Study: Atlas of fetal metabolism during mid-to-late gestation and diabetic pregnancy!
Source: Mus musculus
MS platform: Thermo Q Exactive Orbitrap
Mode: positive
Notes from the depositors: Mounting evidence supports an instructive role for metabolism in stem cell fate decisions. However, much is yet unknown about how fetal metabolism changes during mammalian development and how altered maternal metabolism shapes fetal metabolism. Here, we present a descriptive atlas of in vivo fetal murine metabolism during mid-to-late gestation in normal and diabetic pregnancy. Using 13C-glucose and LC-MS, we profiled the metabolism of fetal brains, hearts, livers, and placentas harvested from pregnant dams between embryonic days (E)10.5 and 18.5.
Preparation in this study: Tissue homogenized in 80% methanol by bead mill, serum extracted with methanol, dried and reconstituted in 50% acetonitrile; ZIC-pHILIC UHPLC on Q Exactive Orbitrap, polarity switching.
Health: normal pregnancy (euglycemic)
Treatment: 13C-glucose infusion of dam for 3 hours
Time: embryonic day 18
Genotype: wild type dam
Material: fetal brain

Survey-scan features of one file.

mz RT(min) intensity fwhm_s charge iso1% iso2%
204.159 0.40 5.1e3 61 - - -
322.909 0.46 6.2e3 51 - - -
394.044 0.46 5.0e3 58 - - -
118.100 0.46 4.3e3 17 - - -
421.172 0.51 4.4e3 20 - - -
139.075 0.63 5.4e3 34 - - -
137.983 0.63 5.3e3 61 - - -
234.116 0.63 5.2e3 30 - - -
246.169 0.63 4.7e3 27 - - -
78.956 0.63 4.5e3 31 - - -
308.090 0.63 4.2e3 24 - - -
167.081 0.68 5.4e3 44 - - -
104.074 0.68 5.1e3 38 - - -
122.096 0.68 4.9e3 20 - - -
128.082 0.68 4.8e3 20 - - -
201.148 0.68 4.7e3 54 - - -
294.132 0.68 4.6e3 37 - - -
137.024 0.68 4.5e3 40 - - -
212.125 0.74 2.9e4 34 - - -
190.116 0.74 4.5e3 40 - - -
171.053 0.80 5.7e3 24 - - -
104.059 0.80 5.7e3 37 - - -
201.123 0.80 5.4e3 31 - - -
174.148 0.80 5.0e3 34 - - -
227.163 0.80 4.8e3 61 - - -
193.143 0.80 4.5e3 38 - - -
196.117 0.91 6.3e3 30 - - -
356.014 0.91 4.8e3 31 - - -
186.952 0.91 4.4e3 34 - - -
212.175 0.97 5.3e4 34 - - -
212.131 0.97 3.4e4 40 - - -
212.052 0.97 2.6e4 30 - - -
212.134 0.97 2.3e4 20 - - -
104.099 0.97 7.0e3 51 - - -
229.126 0.97 4.6e3 31 - - -
234.171 1.03 5.3e3 31 - - -
421.171 1.03 4.4e3 17 - - -
212.058 1.08 3.7e4 24 - - -
171.185 1.08 9.7e3 64 - - -
312.143 1.08 5.4e3 21 - - -
